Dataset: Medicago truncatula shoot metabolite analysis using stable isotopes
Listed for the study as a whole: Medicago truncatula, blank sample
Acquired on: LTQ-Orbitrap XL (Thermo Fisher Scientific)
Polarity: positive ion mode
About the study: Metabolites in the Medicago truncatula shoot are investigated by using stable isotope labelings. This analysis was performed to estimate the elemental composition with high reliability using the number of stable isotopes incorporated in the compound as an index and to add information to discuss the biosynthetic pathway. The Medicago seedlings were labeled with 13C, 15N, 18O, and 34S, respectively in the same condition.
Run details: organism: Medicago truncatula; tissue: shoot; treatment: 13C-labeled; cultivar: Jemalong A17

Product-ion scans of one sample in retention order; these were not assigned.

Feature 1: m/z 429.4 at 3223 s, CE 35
165.0 999
205.1 210
163.1 161
401.4 134
411.4 133
219.2 94
166.1 73
191.1 63
175.2 62
201.3 58
412.5 55
177.1 52
149.0 47
137.1 40

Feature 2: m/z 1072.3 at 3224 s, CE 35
795.6 999
987.4 566
1054.9 390
779.6 340
1036.3 297
370.7 254
801.9 239
355.0 234
816.0 232
884.7 221
1039.9 202
430.3 191
954.0 189
496.5 186

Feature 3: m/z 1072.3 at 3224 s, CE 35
1036.6 999
496.5 905
955.8 409
497.4 369
806.5 350
624.4 338
1011.9 312
1053.8 310
900.3 308
784.0 276
809.5 272
972.5 270
341.1 261
910.3 259

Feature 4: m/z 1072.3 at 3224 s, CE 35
779.6 999
795.7 960
1055.7 615
1038.6 272
1027.8 269
780.4 252
1004.8 249
1056.6 244
827.5 219
966.5 202
929.9 191
1013.9 187
817.8 164
988.5 160

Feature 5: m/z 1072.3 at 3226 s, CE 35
779.7 999
795.6 853
1037.0 579
1054.5 554
1056.0 402
1027.7 355
1072.6 285
789.9 273
533.1 252
598.9 219
716.6 214
767.4 210
999.1 207
817.1 207

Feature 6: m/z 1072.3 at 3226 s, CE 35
1036.5 999
1053.9 932
1025.6 794
815.7 671
1034.9 494
575.4 445
790.9 439
1014.0 366
779.5 364
1072.0 360
951.3 351
1014.7 321
902.7 315
958.4 311

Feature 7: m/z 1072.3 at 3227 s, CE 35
779.5 999
795.7 401
780.6 341
1038.5 313
999.6 282
796.5 241
1027.5 207
886.0 163
1056.7 157
539.7 130
1056.1 127
817.5 124
869.4 120
445.8 117

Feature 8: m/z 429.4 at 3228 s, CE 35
165.1 999
205.2 283
163.1 167
401.3 141
411.5 125
164.1 118
175.2 95
219.2 95
166.1 66
137.0 61
412.5 59
402.5 58
149.1 55
191.2 49

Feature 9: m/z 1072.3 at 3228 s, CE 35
779.7 999
795.6 965
987.8 272
1003.7 192
1026.1 191
656.4 187
1054.8 185
1037.2 176
537.0 166
903.9 153
967.2 151
396.0 150
941.7 141
689.2 138

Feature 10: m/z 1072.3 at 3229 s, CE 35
779.6 999
795.6 502
780.5 443
1055.5 394
1038.8 205
1056.4 177
888.6 94
1013.7 90
988.8 90
1015.2 85
817.9 83
790.8 78
841.8 77
599.4 76

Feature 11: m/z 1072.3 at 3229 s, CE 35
1012.0 999
496.3 906
1053.9 861
743.4 839
419.7 618
828.0 559
1036.4 555
497.4 512
941.7 505
717.6 495
971.5 476
791.7 338
647.8 322
815.7 318

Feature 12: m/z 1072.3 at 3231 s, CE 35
795.5 999
779.6 844
1015.0 482
743.2 351
1037.3 347
347.2 334
984.3 241
1028.0 230
502.5 226
427.2 224
631.5 210
924.5 208
744.4 199
498.5 195

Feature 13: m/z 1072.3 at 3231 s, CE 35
795.5 999
779.6 899
780.6 363
745.3 285
1038.6 221
561.3 204
796.7 198
355.1 188
1013.8 181
901.6 172
649.5 170
785.8 162
658.0 158
1055.8 149

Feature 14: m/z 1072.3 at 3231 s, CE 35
1025.6 999
771.3 587
985.5 490
1036.6 471
496.8 435
1011.9 384
743.3 360
602.2 235
952.0 233
1024.9 229
995.5 225
791.5 213
779.6 203
1005.9 201

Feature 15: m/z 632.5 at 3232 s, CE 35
616.8 999
536.5 577
535.5 493
615.8 323
537.5 294
598.6 146
234.3 124
233.3 105
574.6 105
548.3 97
549.5 90
538.6 81
573.6 66
372.6 63

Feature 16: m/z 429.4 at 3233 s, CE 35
165.1 999
205.2 294
163.2 206
411.3 181
164.1 140
401.4 129
191.2 87
219.1 87
166.1 82
175.1 76
149.2 55
412.3 52
303.3 48
233.2 43

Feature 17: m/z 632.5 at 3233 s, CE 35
616.6 999
536.6 663
535.5 582
615.5 431
537.5 378
598.6 161
233.4 154
534.4 106
549.5 104
234.3 96
574.6 86
617.5 76
548.4 76
400.6 71

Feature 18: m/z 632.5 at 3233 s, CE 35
615.5 999
534.7 639
535.5 510
614.5 385
536.5 341
533.6 195
537.5 121
597.6 117
573.6 114
233.4 113
596.8 93
413.4 80
232.2 74
234.4 70

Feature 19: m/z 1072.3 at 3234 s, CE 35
1025.2 999
985.5 819
771.3 717
585.2 698
987.0 692
957.5 677
958.5 561
745.5 561
1026.5 552
872.1 533
679.5 478
1025.8 477
744.5 450
723.4 445

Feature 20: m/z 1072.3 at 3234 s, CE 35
795.6 999
796.7 738
779.5 501
780.7 378
1013.9 318
1038.2 285
1055.7 250
651.4 220
817.6 210
741.4 187
372.2 186
1029.6 185
1031.8 184
1039.0 177

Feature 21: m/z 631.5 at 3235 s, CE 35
615.5 999
535.5 835
534.5 659
536.6 478
614.5 402
597.8 141
533.4 126
573.6 125
233.3 118
537.7 99
234.3 91
548.5 89
521.6 82
572.5 77

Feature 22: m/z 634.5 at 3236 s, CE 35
616.7 999
536.5 620
535.5 530
615.7 349
537.6 326
534.9 167
598.6 138
233.2 125
574.6 113
573.8 90
548.6 83
386.5 83
234.3 82
573.0 72

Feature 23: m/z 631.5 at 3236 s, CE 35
614.6 999
534.6 633
533.6 437
535.5 379
613.6 204
596.6 203
536.5 137
232.2 101
233.3 83
412.5 77
548.5 75
537.5 69
516.6 67
236.2 67

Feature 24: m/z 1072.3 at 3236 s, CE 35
985.7 999
957.6 785
1025.7 587
1026.6 522
791.4 483
986.4 450
1037.1 283
743.5 263
1054.5 240
771.1 214
421.0 208
735.5 193
815.6 187
819.0 183

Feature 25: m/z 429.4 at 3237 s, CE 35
165.1 999
205.1 313
163.1 215
411.4 166
164.2 148
401.4 127
191.2 85
175.2 85
166.2 84
219.2 78
149.1 73
201.2 62
177.1 57
412.5 56

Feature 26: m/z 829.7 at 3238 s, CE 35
540.5 999
538.6 809
539.5 714
541.5 699
542.5 382
537.5 330
536.5 125
543.6 118
645.4 29
535.4 29
813.5 25
533.5 20

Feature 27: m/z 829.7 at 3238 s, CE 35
539.6 999
540.5 832
538.5 733
541.5 484
537.5 445
536.5 243
542.4 203
543.5 64
535.4 61
647.9 32
544.5 30
645.7 30
771.7 29
594.3 22

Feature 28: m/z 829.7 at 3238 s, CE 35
538.5 999
539.5 947
537.5 819
540.5 637
541.5 340
536.4 319
542.5 172
535.5 136
811.6 95
783.7 67
543.5 62
810.8 61
699.5 33
769.3 31

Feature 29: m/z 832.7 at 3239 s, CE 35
540.4 999
541.5 888
539.5 861
538.5 498
542.5 449
537.7 205
543.5 173
536.6 50
544.5 24

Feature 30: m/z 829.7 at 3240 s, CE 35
646.6 999
647.6 691
645.7 593
540.5 313
539.5 300
538.5 187
648.6 183
541.5 182
628.7 127
542.4 122
537.6 119
644.8 114
629.7 90
627.7 73

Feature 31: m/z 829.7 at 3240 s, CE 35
539.5 999
538.5 888
540.5 823
537.4 585
541.4 465
536.4 244
542.4 221
543.5 96
534.6 42
535.3 38
812.8 35
772.8 28

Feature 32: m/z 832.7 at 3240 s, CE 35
540.5 999
539.5 866
541.5 734
538.5 484
542.5 390
543.4 162
537.5 159
544.4 50
536.6 40
646.7 22

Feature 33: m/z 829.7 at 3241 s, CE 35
539.5 999
538.5 902
537.5 778
540.4 663
536.5 425
541.6 382
535.3 197
542.5 194
543.6 126
533.6 84
811.6 56
645.5 54
769.8 51
552.0 33

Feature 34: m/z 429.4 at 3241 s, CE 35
165.1 999
411.4 215
163.2 204
205.1 195
401.5 144
175.2 95
219.2 87
191.2 76
149.1 68
201.2 57
137.2 56
233.3 43
189.2 42
177.1 41

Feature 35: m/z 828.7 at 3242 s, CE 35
645.6 999
646.7 691
644.7 527
647.7 218
539.5 166
538.5 141
540.5 137
537.5 109
628.6 108
643.7 103
627.6 98
541.5 85
626.5 79
542.5 76

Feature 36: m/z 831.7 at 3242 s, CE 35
539.5 999
540.5 843
538.5 728
541.4 677
537.5 301
542.5 276
543.5 104
536.6 104
535.5 24
646.8 23

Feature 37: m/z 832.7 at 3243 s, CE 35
540.5 999
539.5 884
541.5 738
538.5 444
542.5 407
537.4 182
543.5 125
536.4 56
544.5 42

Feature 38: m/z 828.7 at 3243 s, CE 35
539.6 999
538.5 752
537.5 675
540.5 532
541.5 421
536.5 348
535.5 152
542.5 114
543.5 80
811.7 61
533.3 48
593.5 38
534.6 34
544.6 30

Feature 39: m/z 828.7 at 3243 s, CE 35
538.5 999
537.5 885
539.5 877
536.5 635
540.5 463
541.5 394
535.5 336
534.6 196
542.6 138
533.6 63
810.6 57
544.4 52
643.7 43
543.5 36

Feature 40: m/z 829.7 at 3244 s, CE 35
646.7 999
645.8 799
647.7 593
540.5 285
541.5 230
539.5 229
644.9 183
628.7 173
648.7 172
538.5 160
537.6 108
542.5 104
629.7 101
627.7 93

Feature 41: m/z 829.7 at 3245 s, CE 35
538.6 999
540.5 882
539.5 821
537.5 549
541.5 365
542.5 295
536.5 273
535.5 82
543.6 72
349.3 27

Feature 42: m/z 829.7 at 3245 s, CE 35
538.5 999
539.4 891
540.5 649
537.5 598
536.5 381
541.4 322
535.5 169
542.6 140
543.6 59
811.7 43
593.3 37
533.4 32
573.6 29
644.8 23

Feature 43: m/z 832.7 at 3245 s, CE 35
540.5 999
539.5 780
541.4 740
538.5 406
542.5 404
537.6 155
543.5 153
544.5 43
536.4 32

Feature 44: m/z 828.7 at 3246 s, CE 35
538.4 999
539.5 867
537.5 866
536.4 594
540.5 448
535.4 322
541.5 233
534.3 223
542.5 184
644.8 44
543.4 40
532.4 37
811.2 29
812.0 23

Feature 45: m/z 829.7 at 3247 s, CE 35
646.6 999
645.6 660
647.7 529
540.6 205
539.6 184
648.7 159
644.6 159
541.5 128
538.6 118
628.7 82
537.6 78
542.5 78
627.7 75
629.7 69

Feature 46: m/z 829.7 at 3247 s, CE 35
539.5 999
538.5 863
540.5 839
541.5 522
537.5 504
536.4 194
542.5 177
535.5 72
543.5 59
544.5 26

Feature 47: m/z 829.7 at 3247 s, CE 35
538.4 999
539.4 977
540.5 777
537.5 763
536.6 457
541.5 355
542.6 225
535.5 195
543.7 58
551.5 53
645.9 46
534.6 38
533.4 28

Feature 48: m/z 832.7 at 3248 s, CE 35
540.5 999
539.5 980
541.5 813
538.5 516
542.4 470
543.5 171
537.5 154
544.6 47
536.6 43

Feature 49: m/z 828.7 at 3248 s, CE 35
538.6 999
537.5 837
539.5 771
536.4 590
540.5 543
541.4 273
535.4 256
534.5 142
542.5 98
543.5 47
810.7 47
533.0 42
544.5 40
698.4 37

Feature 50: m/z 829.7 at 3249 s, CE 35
646.7 999
645.8 827
647.7 692
540.4 239
539.5 235
648.6 216
644.9 200
541.5 186
628.7 160
538.5 135
629.8 101
537.5 98
542.5 92
795.5 80

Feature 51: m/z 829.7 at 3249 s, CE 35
539.5 999
540.5 817
538.5 806
537.5 629
541.4 455
542.5 226
536.4 220
543.5 96
535.5 71
544.4 48
645.7 42
646.9 28

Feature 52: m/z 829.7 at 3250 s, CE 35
538.5 999
539.5 928
537.5 686
540.5 593
536.5 422
541.5 408
535.5 178
542.4 116
543.5 70
534.6 51
811.8 47
533.2 36
544.5 25
252.1 21

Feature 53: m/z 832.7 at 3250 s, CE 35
540.5 999
539.5 761
541.5 752
538.6 473
542.5 397
537.6 170
543.6 160
544.5 51
536.4 40

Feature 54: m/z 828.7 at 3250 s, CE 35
538.5 999
539.5 922
537.5 790
540.5 623
536.5 604
541.6 392
535.5 236
542.5 121
543.5 85
533.3 70
534.6 67
811.0 35
644.1 28
544.7 25

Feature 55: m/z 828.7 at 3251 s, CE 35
645.7 999
646.7 655
644.7 606
647.7 209
539.5 132
540.5 125
643.7 121
627.7 117
538.5 110
628.7 105
794.5 79
626.7 69
541.6 58
537.5 54

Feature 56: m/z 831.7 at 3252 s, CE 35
540.4 999
539.5 951
538.5 680
541.4 628
537.5 344
542.5 308
543.5 101
536.5 91
544.7 52
535.8 39

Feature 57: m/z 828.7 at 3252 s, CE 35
538.5 999
539.5 978
537.5 850
540.4 833
536.5 419
541.5 390
542.5 163
535.4 162
543.6 49
544.5 43
644.4 25
616.5 25
681.7 24
812.0 22

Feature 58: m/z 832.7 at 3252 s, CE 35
539.5 999
540.5 985
541.5 822
542.5 443
538.5 424
543.5 155
537.5 134
544.6 50
536.7 40

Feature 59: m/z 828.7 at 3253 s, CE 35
537.5 999
539.4 994
538.5 980
536.5 722
540.4 562
535.5 512
541.4 326
542.6 206
534.5 196
543.5 157
533.4 98
810.4 63
770.9 49
544.7 34

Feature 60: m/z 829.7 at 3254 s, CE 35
646.7 999
645.7 736
647.6 584
539.5 191
644.6 186
540.5 143
648.6 134
541.5 124
538.6 114
628.7 104
627.8 91
795.5 75
542.6 65
537.5 60

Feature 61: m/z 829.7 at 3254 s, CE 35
539.5 999
540.4 759
538.5 754
537.5 497
541.4 467
536.5 227
542.5 198
543.6 67
535.5 61
645.6 56
544.5 27
646.7 27

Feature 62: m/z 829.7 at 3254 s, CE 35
539.5 999
538.5 911
537.5 705
540.5 563
536.5 484
541.4 419
542.4 177
535.5 147
534.5 73
543.6 62
644.4 57
533.5 45
645.5 38
515.5 27

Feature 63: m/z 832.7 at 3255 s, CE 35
540.6 999
539.5 771
541.5 579
538.5 377
542.4 368
543.5 178
537.5 131
536.6 53
544.5 36
646.6 21

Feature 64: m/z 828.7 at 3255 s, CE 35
537.4 999
538.5 964
539.5 790
536.4 604
540.5 392
535.4 302
541.5 251
534.5 198
644.3 95
543.5 72
645.6 69
533.5 65
542.6 50
660.6 50

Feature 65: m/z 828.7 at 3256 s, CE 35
645.7 999
644.8 862
646.6 828
647.6 282
539.5 180
643.8 170
538.5 157
627.6 141
540.5 135
628.6 96
626.6 90
794.5 88
541.5 86
537.5 81

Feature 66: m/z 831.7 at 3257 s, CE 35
539.5 999
540.5 859
541.4 698
538.5 623
537.5 262
542.4 253
543.5 113
536.4 74
647.7 61
535.4 30
646.6 21

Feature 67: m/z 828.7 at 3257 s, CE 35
538.5 999
539.4 859
540.5 737
537.5 615
541.4 336
536.4 289
542.6 215
535.4 157
644.4 45
543.5 44
534.2 36
645.5 29
810.9 28
356.6 25

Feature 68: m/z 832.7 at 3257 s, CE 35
541.4 999
540.5 989
539.6 943
538.6 640
542.5 533
543.6 214
537.5 196
544.5 55
647.8 32
536.4 31

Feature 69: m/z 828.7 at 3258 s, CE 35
539.5 999
538.5 983
537.6 755
540.4 527
536.5 499
535.6 344
534.7 277
541.6 263
542.6 170
543.5 92
811.4 80
810.7 68
662.7 60
644.2 53

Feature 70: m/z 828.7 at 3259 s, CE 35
645.7 999
646.7 664
644.6 590
647.7 221
643.6 141
627.6 125
540.5 116
539.5 114
538.5 102
628.6 81
541.5 80
794.5 75
626.6 54
352.5 49

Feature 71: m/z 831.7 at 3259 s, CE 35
540.4 999
539.4 995
541.4 821
538.5 629
542.5 377
537.5 359
543.6 107
536.4 93
544.8 29

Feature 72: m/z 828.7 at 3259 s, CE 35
539.5 999
538.5 944
537.4 842
540.5 482
536.5 467
541.6 308
542.5 257
535.5 111
646.0 72
543.3 64
544.6 49
534.6 47
663.9 28
812.0 27

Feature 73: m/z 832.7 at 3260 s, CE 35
540.5 999
539.5 753
541.5 662
538.5 432
542.4 410
537.5 159
543.5 150
536.5 38
544.5 34

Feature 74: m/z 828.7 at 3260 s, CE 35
539.5 999
538.5 846
536.5 723
537.4 707
540.4 569
535.5 317
541.4 279
534.4 165
542.6 81
628.5 64
642.9 60
644.7 41
533.3 37
646.9 36

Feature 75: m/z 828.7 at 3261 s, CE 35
645.7 999
646.7 706
644.7 545
647.7 241
627.7 154
643.8 151
539.5 135
540.6 102
628.7 87
538.5 87
352.5 66
794.4 63
541.5 59
537.6 56

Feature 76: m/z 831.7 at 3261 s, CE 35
540.5 999
539.5 960
538.6 862
541.5 747
537.6 491
542.5 328
543.5 155
536.5 94
544.6 36
646.6 30
647.8 24

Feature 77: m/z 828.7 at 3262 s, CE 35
538.5 999
537.6 838
539.5 795
540.5 710
536.7 391
541.6 327
542.6 229
535.6 166
543.5 78
551.4 62
776.6 51
534.6 48
544.9 46
646.8 35

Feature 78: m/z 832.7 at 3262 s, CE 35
540.5 999
541.5 942
539.6 856
542.5 497
538.6 421
537.8 196
543.6 172
544.6 41
536.9 39
647.6 21

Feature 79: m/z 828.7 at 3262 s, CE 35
538.5 999
537.5 770
539.4 661
540.5 451
535.4 412
536.5 403
541.5 290
534.4 237
542.6 173
810.9 94
543.7 83
644.7 62
598.8 56
251.2 41

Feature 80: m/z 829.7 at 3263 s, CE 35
646.7 999
645.7 586
647.7 523
539.5 204
540.5 169
648.7 160
644.8 134
541.4 123
628.7 111
538.5 108
629.7 95
627.7 92
542.5 87
795.4 77

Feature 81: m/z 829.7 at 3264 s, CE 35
539.5 999
538.5 879
540.5 793
537.5 640
541.4 568
542.5 198
536.4 191
543.6 64
813.0 41
544.6 36
534.5 30
535.5 28

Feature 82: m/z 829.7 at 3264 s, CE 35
538.5 999
539.5 986
537.5 615
540.6 583
541.5 446
536.5 404
542.5 138
535.5 97
543.6 65
644.8 49
534.6 42
533.6 41
661.7 40
811.2 33

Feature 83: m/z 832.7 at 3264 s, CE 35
540.5 999
539.5 897
541.5 824
538.5 456
542.5 425
543.5 190
537.4 148
544.6 57
536.3 21

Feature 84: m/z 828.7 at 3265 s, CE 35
537.4 999
538.5 899
536.4 697
539.5 553
541.6 413
540.5 372
535.5 279
534.7 170
543.4 116
542.4 95
643.6 60
544.6 50
811.0 45
728.8 42

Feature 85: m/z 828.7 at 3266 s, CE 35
645.7 999
646.6 745
644.7 560
647.7 275
627.7 142
538.5 116
540.5 112
643.5 110
539.5 106
628.7 104
541.5 98
626.7 92
537.5 81
794.5 81

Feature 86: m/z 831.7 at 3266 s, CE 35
540.5 999
539.5 882
538.4 671
541.5 637
537.5 277
542.5 267
536.6 142
543.5 102
535.8 45

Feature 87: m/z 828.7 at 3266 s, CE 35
538.5 999
540.5 794
539.5 777
537.5 699
536.5 388
541.4 326
542.5 218
535.4 149
534.7 46
543.5 40
661.8 40
551.3 28
545.5 25
645.7 22

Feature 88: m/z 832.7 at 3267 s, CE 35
540.5 999
541.5 837
539.5 817
538.7 551
542.5 439
537.6 191
543.5 185
544.5 64
536.5 22

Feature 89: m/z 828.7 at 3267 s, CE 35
538.4 999
539.5 749
540.5 672
537.5 623
536.4 370
541.5 344
535.6 276
542.5 100
533.8 90
543.6 59
534.7 59
532.5 47
544.4 36
662.9 35

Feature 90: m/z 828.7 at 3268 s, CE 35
645.6 999
646.6 698
644.7 520
647.7 230
643.8 179
539.6 157
538.5 120
540.5 113
627.6 112
537.5 78
626.7 67
628.6 59
794.5 59
353.4 58

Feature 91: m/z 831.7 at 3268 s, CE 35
539.5 999
540.5 919
538.5 667
541.4 548
542.4 362
537.4 334
536.5 106
543.6 91
544.5 42
646.4 21
